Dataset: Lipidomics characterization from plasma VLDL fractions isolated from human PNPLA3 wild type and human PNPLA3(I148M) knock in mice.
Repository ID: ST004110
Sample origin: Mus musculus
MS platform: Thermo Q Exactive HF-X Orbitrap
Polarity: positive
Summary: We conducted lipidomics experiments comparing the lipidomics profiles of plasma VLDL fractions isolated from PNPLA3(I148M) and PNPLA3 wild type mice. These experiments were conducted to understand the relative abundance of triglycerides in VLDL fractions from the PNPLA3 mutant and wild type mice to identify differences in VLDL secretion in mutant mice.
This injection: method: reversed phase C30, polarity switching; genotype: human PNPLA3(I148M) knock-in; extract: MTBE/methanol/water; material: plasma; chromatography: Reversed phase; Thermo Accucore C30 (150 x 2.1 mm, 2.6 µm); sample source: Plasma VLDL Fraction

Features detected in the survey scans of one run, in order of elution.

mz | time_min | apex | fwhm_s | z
305.1573 | 10.34 | 9.5e4 | 17 | -
674.6200 | 10.37 | 4.3e5 | 35 | -
356.9093 | 10.39 | 1.5e5 | 399 | -
281.1600 | 10.42 | 9.5e4 | 10 | -
221.1012 | 10.43 | 1.3e5 | 21 | -
638.6279 | 10.45 | 2.9e5 | 33 | -
277.2019 | 10.47 | 9.4e4 | 106 | -
562.5677 | 10.49 | 1.1e5 | 5 | -
235.1185 | 10.49 | 9.7e4 | 14 | -
287.1826 | 10.49 | 9.3e4 | 81 | -
328.2845 | 10.50 | 1.1e5 | 131 | -
480.5504 | 10.50 | 1.1e5 | 4 | -
271.1878 | 10.50 | 9.7e4 | 145 | -
253.1773 | 10.52 | 9.7e4 | 12 | -
760.6677 | 10.61 | 1.1e5 | 40 | -
531.4081 | 10.62 | 2.1e5 | 9 | -
553.3901 | 10.62 | 1.0e5 | 6 | -
260.1354 | 10.64 | 1.3e5 | 289 | -
327.2015 | 10.65 | 1.0e5 | 25 | -
333.2397 | 10.67 | 1.0e5 | 92 | -
265.0907 | 10.70 | 1.0e5 | 156 | -
249.1462 | 10.71 | 1.0e5 | 81 | -
424.8968 | 10.74 | 1.0e5 | 29 | -
226.0121 | 10.76 | 1.2e5 | 13 | -
220.9346 | 10.76 | 1.1e5 | 96 | -
771.6727 | 10.77 | 1.1e5 | 19 | -
705.5911 | 10.78 | 3.4e5 | 37 | -
308.2431 | 10.78 | 1.3e5 | 315 | -
257.1721 | 10.81 | 1.7e5 | 144 | -
297.2033 | 10.81 | 1.6e5 | 168 | -
278.1602 | 10.81 | 9.3e4 | 42 | -
706.5941 | 10.83 | 1.6e5 | 42 | -
245.1720 | 10.83 | 1.6e5 | 156 | -
700.6368 | 10.83 | 1.1e5 | 21 | -
335.2552 | 10.83 | 1.0e5 | 28 | -
874.5573 | 10.86 | 1.3e5 | 6 | -
238.1660 | 10.90 | 9.8e4 | 24 | -
673.5295 | 10.90 | 9.6e4 | 58 | -
663.6404 | 10.93 | 1.5e5 | 36 | -
309.1672 | 10.93 | 1.1e5 | 301 | -
271.1765 | 10.93 | 9.5e4 | 20 | -
242.1611 | 10.93 | 9.4e4 | 87 | -
217.1197 | 10.95 | 9.5e4 | 7 | -
338.2172 | 10.96 | 9.9e4 | 16 | -
295.2128 | 10.98 | 1.0e5 | 87 | -
665.5986 | 10.99 | 1.2e5 | 170 | -
432.2383 | 10.99 | 9.7e4 | 76 | -
339.2139 | 11.05 | 1.1e5 | 278 | -
700.2343 | 11.05 | 1.1e5 | 5 | 1
577.5671 | 11.05 | 9.4e4 | 23 | -
925.2715 | 11.11 | 1.6e5 | 6 | -
926.2698 | 11.12 | 1.7e5 | 6 | -
924.2710 | 11.12 | 1.6e5 | 7 | -
231.1592 | 11.20 | 1.4e5 | 134 | -
671.6089 | 11.20 | 1.2e5 | 33 | -
201.1235 | 11.20 | 1.0e5 | 18 | -
341.1570 | 11.24 | 9.6e4 | 7 | -
494.4764 | 11.26 | 2.3e5 | 185 | -
756.5545 | 11.27 | 1.7e5 | 16 | 1
265.1773 | 11.27 | 1.1e5 | 20 | -
204.1240 | 11.27 | 1.0e5 | 72 | -
760.6678 | 11.32 | 1.2e5 | 42 | -
393.3385 | 11.36 | 3.7e5 | 5 | -
226.0120 | 11.36 | 1.1e5 | 10 | -
226.1298 | 11.37 | 1.5e5 | 75 | -
405.1255 | 11.39 | 1.4e5 | 171 | -
340.3322 | 11.39 | 9.7e4 | 40 | -
806.5704 | 11.40 | 1.6e5 | 11 | -
307.1879 | 11.40 | 9.6e4 | 21 | -
457.2772 | 11.43 | 1.5e5 | 132 | -
370.3316 | 11.45 | 9.7e4 | 4 | -
421.3517 | 11.46 | 1.2e5 | 286 | -
287.1466 | 11.54 | 1.3e5 | 324 | -
302.2336 | 11.54 | 1.1e5 | 242 | -
343.2242 | 11.54 | 1.0e5 | 90 | -
268.1020 | 11.55 | 9.7e4 | 83 | -
780.5543 | 11.57 | 9.8e4 | 6 | -
215.0791 | 11.58 | 2.3e5 | 375 | -
295.2242 | 11.58 | 1.1e5 | 116 | -
487.3607 | 11.58 | 1.1e5 | 57 | -
540.5356 | 11.60 | 1.8e5 | 35 | -
296.2073 | 11.61 | 1.0e5 | 8 | -
782.5697 | 11.62 | 2.3e5 | 9 | 1
211.0926 | 11.65 | 1.3e5 | 242 | -
204.1343 | 11.65 | 9.6e4 | 21 | -
204.1595 | 11.71 | 1.2e5 | 242 | -
287.1827 | 11.74 | 1.1e5 | 52 | -
217.1196 | 11.74 | 1.1e5 | 11 | -
283.1875 | 11.76 | 1.2e5 | 322 | -
222.1348 | 11.77 | 1.1e5 | 297 | -
265.0907 | 11.77 | 1.0e5 | 28 | -
238.1660 | 11.77 | 9.7e4 | 39 | -
409.3718 | 11.79 | 1.0e5 | 81 | -
517.2566 | 11.80 | 1.2e5 | 279 | -
760.6669 | 11.80 | 1.2e5 | 19 | -
533.5406 | 11.80 | 1.1e5 | 18 | -
226.0120 | 11.80 | 1.0e5 | 13 | -
333.2397 | 11.80 | 9.8e4 | 73 | -
321.2036 | 11.80 | 9.8e4 | 39 | -
276.1568 | 11.80 | 9.6e4 | 7 | -
